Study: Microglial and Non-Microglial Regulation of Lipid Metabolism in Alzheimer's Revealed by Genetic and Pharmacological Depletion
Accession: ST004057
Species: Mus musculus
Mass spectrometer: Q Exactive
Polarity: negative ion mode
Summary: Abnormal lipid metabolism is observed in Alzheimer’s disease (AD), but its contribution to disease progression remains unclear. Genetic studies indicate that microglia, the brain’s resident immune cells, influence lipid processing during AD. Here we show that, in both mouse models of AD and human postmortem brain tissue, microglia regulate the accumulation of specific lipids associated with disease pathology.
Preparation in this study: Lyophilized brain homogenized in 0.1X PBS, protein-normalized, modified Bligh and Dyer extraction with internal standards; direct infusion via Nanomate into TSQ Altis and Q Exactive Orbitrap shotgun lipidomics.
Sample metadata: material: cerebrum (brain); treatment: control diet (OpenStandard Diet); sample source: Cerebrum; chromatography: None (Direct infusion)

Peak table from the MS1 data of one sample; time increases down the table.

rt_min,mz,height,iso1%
2.25,643.947,6.0e3,-
2.26,818.934,5.7e3,-
2.26,846.556,5.6e3,-
2.26,850.632,5.0e3,-
2.27,756.420,8.6e3,-
2.27,779.576,6.9e3,-
2.27,647.429,5.9e3,-
2.27,832.604,5.0e3,-
2.28,674.941,8.9e3,-
2.28,702.963,8.2e3,-
2.28,782.487,7.1e3,-
2.28,957.786,7.0e3,-
2.28,667.322,6.3e3,-
2.29,865.651,8.2e3,-
2.29,797.563,8.1e3,-
2.29,601.513,7.2e3,-
2.29,755.576,6.0e3,-
2.29,602.507,5.0e3,-
2.29,818.625,6.4e3,-
2.30,789.524,6.8e3,-
2.30,598.494,4.0e3,-
2.31,756.589,5.9e3,-
2.32,641.294,5.9e3,-
2.33,887.924,6.1e3,-
2.34,791.937,1.1e4,-
2.34,893.426,7.2e3,-
2.34,793.937,7.1e3,-
2.34,974.827,6.6e3,-
2.34,602.317,6.3e3,-
2.34,623.350,5.2e3,-
2.34,778.556,5.0e3,91
2.34,552.957,5.0e3,-
2.35,861.892,5.3e3,-
2.35,761.514,5.1e3,-
2.35,602.017,5.0e3,-
2.35,691.526,7.9e3,-
2.35,866.544,5.3e3,-
2.35,889.934,4.6e3,-
2.35,762.563,4.1e3,-
2.36,957.920,8.4e3,-
2.36,670.347,7.2e3,-
2.36,681.354,6.4e3,-
2.36,636.955,6.1e3,-
2.36,796.986,6.1e3,-
2.36,806.932,5.9e3,-
2.36,793.505,5.6e3,-
2.36,792.952,5.4e3,-
2.36,950.934,4.7e3,-
2.37,818.525,7.4e3,-
2.37,907.635,5.7e3,-
2.37,850.632,4.0e3,-
2.38,842.545,8.6e3,-
2.38,612.097,3.6e3,-
2.39,811.895,4.6e3,-
2.40,806.544,5.1e3,-
2.41,792.527,6.2e3,-
2.41,650.389,4.0e3,-
2.42,798.482,8.0e3,-
2.42,825.575,5.6e3,-
2.42,710.444,1.2e4,-
2.42,892.423,7.5e3,-
2.42,628.909,6.4e3,-
2.42,646.435,4.4e3,-
2.42,658.444,4.4e3,-
2.44,800.498,5.9e3,-
2.44,552.957,5.9e3,-
2.44,602.317,5.6e3,-
2.44,795.570,5.0e3,-
2.45,992.416,8.9e3,-
2.45,788.973,7.6e3,-
2.45,807.931,7.5e3,-
2.45,862.977,6.7e3,-
2.45,652.966,6.2e3,-
2.45,918.947,6.0e3,-
2.45,969.944,5.6e3,-
2.45,836.924,5.6e3,-
2.45,692.412,5.5e3,-
2.45,605.292,4.9e3,-
2.45,818.934,4.5e3,-
2.46,619.915,7.2e3,-
2.46,653.961,5.4e3,-
2.46,778.556,4.8e3,-
2.47,725.434,8.8e3,-
2.47,772.415,8.2e3,-
2.47,834.583,7.0e3,-
2.47,826.534,6.8e3,-
2.47,754.404,6.2e3,-
2.47,936.917,5.0e3,-
2.47,758.531,4.5e3,-
2.48,791.937,1.0e4,-
2.48,874.925,7.1e3,-
2.48,940.924,6.1e3,-
2.48,832.605,6.0e3,-
2.48,622.357,6.0e3,-
2.48,601.514,5.8e3,-
2.48,782.508,5.3e3,-
2.48,796.444,5.2e3,-
2.48,727.351,5.0e3,-
2.48,862.633,4.8e3,-
2.49,609.453,1.2e4,-
2.49,728.903,7.6e3,-
2.49,674.942,6.6e3,-
2.49,611.406,6.4e3,-
2.49,673.391,6.1e3,-
2.49,840.933,6.0e3,-
2.49,744.951,5.0e3,-
2.49,570.948,6.0e3,-
2.49,701.511,5.4e3,-
2.49,798.555,4.8e3,-
2.50,780.514,5.5e3,-
2.53,824.519,9.3e3,-
2.53,811.545,7.0e3,-
2.53,984.938,6.7e3,-
2.53,893.931,6.2e3,-
2.53,865.562,5.7e3,-
2.54,846.556,4.5e3,-
2.56,791.938,9.8e3,-
2.56,957.920,7.8e3,-
2.56,558.331,6.3e3,-
2.56,908.941,5.7e3,-
2.56,861.943,5.3e3,-
2.57,982.842,7.4e3,-
2.57,601.950,7.1e3,-
2.57,645.910,6.6e3,-
2.57,669.345,6.2e3,-
2.57,551.954,5.7e3,-
2.57,806.931,5.7e3,-
2.57,867.929,5.3e3,-
2.57,602.017,5.2e3,-
2.57,643.947,4.5e3,-
2.58,613.422,1.2e4,-
2.58,750.933,9.6e3,-
2.58,907.924,7.3e3,-
2.58,817.932,6.7e3,70
2.58,591.313,5.3e3,-
2.58,674.942,5.2e3,-
2.58,838.938,5.1e3,-
2.58,737.490,3.8e3,-
2.59,992.416,7.6e3,74
2.59,712.369,6.2e3,-
2.59,693.944,6.1e3,-
2.59,644.957,5.3e3,-
2.59,974.827,5.2e3,-
2.59,922.919,4.8e3,-
2.59,673.552,4.7e3,-
2.60,702.469,1.2e4,-
2.60,860.432,8.0e3,-
2.60,600.944,6.6e3,-
2.60,892.946,6.1e3,-
2.60,905.618,6.0e3,-
2.60,659.445,6.0e3,-
2.60,761.899,5.4e3,-
2.60,593.951,5.3e3,-
2.60,622.357,4.8e3,-
2.60,611.406,4.6e3,-
2.60,758.531,4.5e3,-
2.61,909.547,4.7e3,-
2.62,818.625,5.2e3,-
2.62,596.999,5.1e3,-
2.62,756.589,4.5e3,-
2.63,869.563,5.4e3,-
2.63,762.562,3.6e3,-
2.64,745.556,6.3e3,-
2.64,624.299,6.1e3,-
2.64,862.606,5.5e3,-
2.64,881.515,5.3e3,-
2.64,558.331,5.3e3,-
2.64,782.487,4.1e3,-
2.64,886.605,3.4e3,184
2.65,800.930,9.8e3,-
2.65,743.540,7.4e3,-
2.65,552.271,7.4e3,-
2.65,810.436,6.3e3,-
2.65,628.909,6.1e3,-
2.65,861.892,5.9e3,-
2.65,703.472,5.5e3,-
2.65,778.556,5.2e3,135
2.65,738.958,5.2e3,-
2.65,780.529,4.9e3,-
2.65,832.605,4.6e3,-
2.65,861.942,4.4e3,-
2.66,742.421,7.4e3,-
2.66,767.562,6.5e3,-
2.66,797.563,5.1e3,-
2.67,826.534,6.6e3,-
2.67,625.292,4.8e3,-
2.67,553.185,4.6e3,-
2.67,714.371,3.6e3,-
2.67,800.498,3.5e3,-
2.69,860.432,4.5e3,-
2.69,674.942,4.3e3,-
2.69,862.633,4.3e3,-
2.69,755.576,3.4e3,-
2.70,670.347,6.0e3,-
2.70,593.459,5.6e3,-
2.70,889.935,5.2e3,-
2.70,625.406,4.9e3,-
2.70,942.806,4.6e3,-
2.70,602.507,4.5e3,-
2.70,658.443,4.0e3,-
